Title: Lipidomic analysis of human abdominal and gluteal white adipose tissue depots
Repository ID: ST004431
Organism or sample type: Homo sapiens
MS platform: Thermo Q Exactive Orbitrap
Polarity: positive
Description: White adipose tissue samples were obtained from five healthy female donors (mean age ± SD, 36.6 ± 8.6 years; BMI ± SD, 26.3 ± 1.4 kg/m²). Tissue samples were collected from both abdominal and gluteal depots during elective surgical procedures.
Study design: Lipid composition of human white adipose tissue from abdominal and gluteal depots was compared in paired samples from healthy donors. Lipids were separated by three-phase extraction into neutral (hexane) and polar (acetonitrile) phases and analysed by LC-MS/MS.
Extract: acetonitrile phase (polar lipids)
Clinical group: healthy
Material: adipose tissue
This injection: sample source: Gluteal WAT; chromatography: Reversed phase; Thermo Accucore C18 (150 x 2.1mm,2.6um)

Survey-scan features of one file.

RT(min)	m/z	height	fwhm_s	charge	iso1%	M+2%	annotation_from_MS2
0.77	316.212	1.9e8	8	-	-	-
0.77	599.391	6.2e7	8	1	35	8
0.77	555.365	3.5e7	8	1	35	7
0.77	300.199	3.2e7	8	2	35	-
0.77	485.359	2.6e7	8	1	29	-	C26H49N2O6+
0.77	278.186	2.2e7	8	2	31	-
0.77	272.186	2.0e7	8	-	-	-	C14H26NO4+
0.77	360.238	1.4e7	8	-	-	-	C18H34NO6+
0.77	302.196	1.1e7	8	-	-	-
0.77	441.333	8.9e6	8	1	27	-	C24H45N2O5+
0.77	346.222	7.9e6	8	-	-	-	C17H32NO6+
0.77	460.255	7.5e6	8	-	-	-
0.77	322.212	4.4e6	8	2	33	-
0.77	643.417	4.0e6	8	1	42	13
0.77	305.157	2.4e6	8	-	-	-
0.77	362.926	2.0e6	8	-	-	-
0.77	699.406	2.0e6	8	1	39	-
0.77	529.385	2.0e6	8	-	-	-
0.77	344.228	1.9e6	8	-	-	-
0.77	430.914	1.9e6	11	3	57	-
0.77	372.220	1.9e6	8	-	-	-
0.77	330.228	1.8e6	10	-	-	-
0.77	629.401	1.5e6	8	-	-	-
0.77	420.885	1.4e6	8	-	-	-
0.77	350.207	1.3e6	8	2	32	-
0.77	498.901	1.2e6	13	-	-	-
0.77	283.176	1.2e6	11	-	-	-
0.77	352.897	1.1e6	8	-	-	-
0.77	388.254	1.1e6	8	-	-	-
0.77	274.202	1.1e6	11	-	-	-
0.77	390.249	1.1e6	16	-	-	-
0.77	541.349	9.9e5	8	-	-	-
0.77	432.281	9.7e5	10	1	25	-
0.77	488.873	9.3e5	8	-	-	-
0.77	379.228	9.0e5	8	-	-	-
0.77	744.435	8.6e5	8	-	-	-
0.77	265.698	8.4e5	11	-	-	-
0.77	476.308	7.4e5	8	-	-	-
0.77	294.939	7.0e5	16	-	-	-
0.81	257.163	2.6e8	8	1	15	1
0.81	491.336	1.2e8	8	1	31	5
0.81	273.137	4.2e7	13	1	14	7
0.81	418.343	5.2e6	8	1	27	-
0.81	507.311	4.8e6	8	1	29	-	C28H44KN4O2+
0.81	268.191	4.4e6	10	-	-	-	C15H26NO3+
0.81	298.189	2.2e6	8	-	-	-
0.81	258.160	1.9e6	8	-	-	-
0.81	260.186	6.7e5	10	-	-	-
0.85	251.176	2.0e7	10	1	16	-	Lidocaine-N-Oxide, C14H22N2O2 [M+H]+
0.85	469.354	8.9e6	10	1	30	-
0.85	430.244	4.8e6	10	1	22	-	C21H36NO8+
0.85	713.423	4.8e6	13	1	36	11
0.85	393.252	4.6e6	13	-	-	-
0.85	357.215	2.2e6	13	-	-	-
0.85	306.207	1.4e6	10	-	-	-	C18H28NO3+
0.90	278.152	1.9e6	8	-	-	-
0.90	262.219	1.3e6	8	-	-	-
0.90	273.167	1.1e6	11	-	-	-
0.90	251.185	9.8e5	18	1	11	53
0.90	838.543	6.7e5	13	1	52	-
0.94	290.250	1.5e6	8	-	-	-
0.94	328.285	8.3e5	8	-	-	-	C19H38NO3+
0.99	262.238	2.6e7	11	1	15	-
0.99	441.789	6.4e6	24	2	55	-
0.99	498.805	3.8e6	24	2	57	-
0.99	469.255	2.9e6	8	-	-	-
0.99	491.237	2.6e6	8	-	-	-
0.99	419.775	2.2e6	24	2	49	-
0.99	514.313	1.3e6	11	-	-	-
0.99	261.110	1.2e6	16	-	-	-
0.99	882.569	1.1e6	21	1	49	17
0.99	434.781	1.1e6	27	2	50	-
0.99	260.222	7.1e5	19	-	-	-
0.99	996.601	6.8e5	19	1	64	18
1.03	260.259	2.6e6	11	-	-	-	C15H34NO2+
1.03	342.300	2.0e6	11	-	-	-	C20H40NO3+
1.03	362.759	1.1e6	21	2	38	-
1.03	294.861	6.0e5	24	3	58	-
1.08	322.238	3.0e6	11	-	-	-
1.08	327.008	2.3e6	11	-	-	-
1.08	329.005	2.2e6	11	-	-	-
1.08	308.126	1.4e6	8	-	-	-
1.08	356.316	1.1e6	8	-	-	-
1.08	461.327	9.9e5	11	2	59	-
1.08	483.341	8.5e5	11	2	40	-
1.08	318.192	7.5e5	11	-	-	-
1.08	505.354	6.1e5	8	2	39	-
1.12	274.274	1.7e8	11	-	-	-
1.12	460.270	1.0e8	11	1	27	5
1.12	415.212	8.0e7	11	1	27	4
1.12	432.239	5.7e7	11	1	26	-
1.12	286.144	4.7e7	11	1	19	-	Piperine, C17H19NO3 [M+H]+
1.12	454.292	3.7e7	8	1	26	3	C23H40N3O6+
1.12	459.247	1.4e7	8	1	30	-
1.12	482.323	1.3e7	8	1	28	-
1.12	381.202	8.9e6	8	1	22	-
1.12	325.140	7.4e6	8	1	16	-
1.12	437.194	7.2e6	11	1	28	-
1.12	486.266	6.9e6	8	1	27	-
1.12	453.168	5.6e6	11	1	21	-
1.12	446.254	4.6e6	8	-	-	-	C25H36NO6+
1.12	437.265	4.2e6	8	1	29	-
1.12	281.139	2.8e6	8	-	-	-	C15H21O5+
1.12	384.773	2.6e6	29	2	49	-
1.12	458.235	2.5e6	11	-	-	-
1.12	441.208	1.8e6	8	-	-	-
1.12	485.270	1.6e6	8	-	-	-
1.12	772.543	1.3e6	13	1	42	-
1.12	850.543	1.1e6	16	1	41	20
1.12	816.569	1.1e6	11	1	36	-
1.12	307.129	1.0e6	8	-	-	-
1.12	425.775	1.0e6	19	2	61	-
1.12	439.315	8.2e5	11	-	-	-
1.12	417.301	6.3e5	11	2	64	-
1.12	256.851	6.1e5	24	3	34	-
1.17	567.365	2.6e6	8	-	-	-
1.17	728.516	1.7e6	13	1	38	15
1.17	468.307	7.7e5	11	-	-	-
1.17	526.331	7.6e5	11	-	-	-
1.21	312.160	1.3e7	11	1	19	-
1.21	684.490	2.2e6	16	1	44	10
1.21	269.212	7.4e5	24	1	22	-
1.25	425.317	7.9e7	11	1	30	4	C27H41N2O2+
1.25	272.259	4.5e6	16	1	16	-	C16H34NO2+
1.25	596.438	2.8e6	13	1	36	7
1.25	640.464	2.5e6	13	1	34	8
1.25	307.248	7.3e5	8	-	-	-	C16H35O5+
1.30	290.269	2.3e7	16	1	17	2	C16H36NO3+
1.30	552.412	2.7e6	16	1	30	5
1.30	288.254	6.5e5	16	-	-	-
1.34	508.386	2.0e6	13	1	29	5
1.34	464.359	1.5e6	16	1	27	-
1.34	327.079	1.0e6	8	-	-	-
1.39	304.300	1.6e6	13	1	21	-	C21H38N [M]+
1.39	420.333	9.1e5	16	1	21	-
1.43	320.207	1.0e6	8	-	-	-
1.52	294.207	1.4e7	11	1	19	-	C17H28NO3+
1.52	322.238	9.8e6	11	1	20	-
1.52	277.180	1.7e6	11	-	-	-
1.52	365.137	1.2e6	11	1	25	-
1.52	388.212	9.5e5	11	-	-	-
1.52	315.136	6.1e5	13	-	-	-
1.61	267.196	7.5e5	13	1	17	-	C16H27O3+
1.66	358.202	8.8e6	8	1	22	-	C21H28NO4+
1.66	313.144	7.2e6	8	1	21	-
1.66	335.126	6.7e6	8	1	21	-
1.66	351.100	4.0e6	8	1	21	-
1.70	302.306	6.3e6	13	1	20	-
1.70	288.254	1.3e6	11	-	-	-	Lauryl diethanolamide, C16H33NO3 [M+H]+
1.70	256.300	1.0e6	11	1	18	-
1.75	672.387	1.7e6	8	-	-	-
1.84	258.280	1.4e6	13	1	18	-
1.84	608.391	8.1e5	11	-	-	-
1.88	301.141	1.6e7	11	1	17	-
1.88	279.160	9.0e6	11	1	19	-	C16H23O4+
1.88	324.217	3.6e6	11	1	19	-
1.88	267.172	3.2e6	11	1	14	-	C12H28O4P+
1.88	317.115	2.0e6	11	1	18	-
1.92	399.251	2.4e6	8	1	20	-	C18H40O7P+
1.92	318.301	1.4e6	10	1	19	-
2.14	332.332	6.2e5	11	1	26	-	C23H42N [M]+
2.23	678.480	1.1e6	11	1	42	10
2.23	494.325	1.0e6	13	1	25	-
2.23	778.450	9.1e5	11	1	44	-
2.28	634.454	1.9e6	11	1	40	-	Nonoxynol-9, C33H60O10 [M+NH4]+
2.32	590.428	2.4e6	13	1	36	-
2.37	544.341	1.8e6	19	1	31	6	LPC 20:4, C28H50NO7P [M+H]+
2.37	425.215	9.7e5	11	-	-	-
2.37	403.234	8.1e5	11	-	-	-
2.41	546.401	2.7e6	11	1	33	6	C29H56NO8+
2.41	258.243	7.7e5	11	-	-	-	C15H32NO2+
2.45	502.375	3.1e6	11	1	31	-
2.45	502.294	1.0e6	19	1	26	-
2.50	520.341	4.9e6	13	1	28	5	LPC 18:2, C26H50NO7P [M+H]+
2.50	368.280	9.8e5	11	-	-	-
2.50	688.522	8.1e5	13	-	-	-
2.54	458.349	2.6e6	11	1	27	-
2.59	398.233	3.6e6	11	1	26	-
2.59	414.322	2.0e6	11	1	26	-	C23H44NO5+
2.63	330.337	3.0e6	11	1	22	-	C20H44NO2+
2.63	600.469	1.5e6	11	1	34	-
2.63	730.465	6.1e5	13	-	-	-
2.63	478.294	6.1e5	11	1	24	-	C23H45NO7P+
2.68	370.296	1.1e6	11	1	23	-	C21H40NO4+
2.68	343.204	1.0e6	8	-	-	-	C18H32O4P+
2.68	396.312	9.6e5	11	1	24	-
2.68	732.548	8.7e5	11	1	40	9
2.68	410.291	8.3e5	13	1	23	-
2.72	398.327	2.0e6	13	1	24	-
2.76	512.417	2.0e6	13	1	28	-	C26H58NO8+
2.76	688.522	1.1e6	11	1	36	10
2.81	751.416	4.5e6	11	1	44	12
2.81	774.491	2.0e6	13	1	46	13
2.81	644.496	1.9e6	11	1	33	8
2.85	746.460	6.8e6	11	1	45	12
2.85	468.390	2.7e6	11	1	28	-
2.85	600.469	2.4e6	11	1	35	8	Polidocanol, C30H62O10 [M+NH4]+
2.85	767.388	1.3e6	11	1	45	17
2.94	730.465	1.9e7	8	1	46	12	C40H64N3O9+
2.94	758.496	5.0e6	8	1	47	12
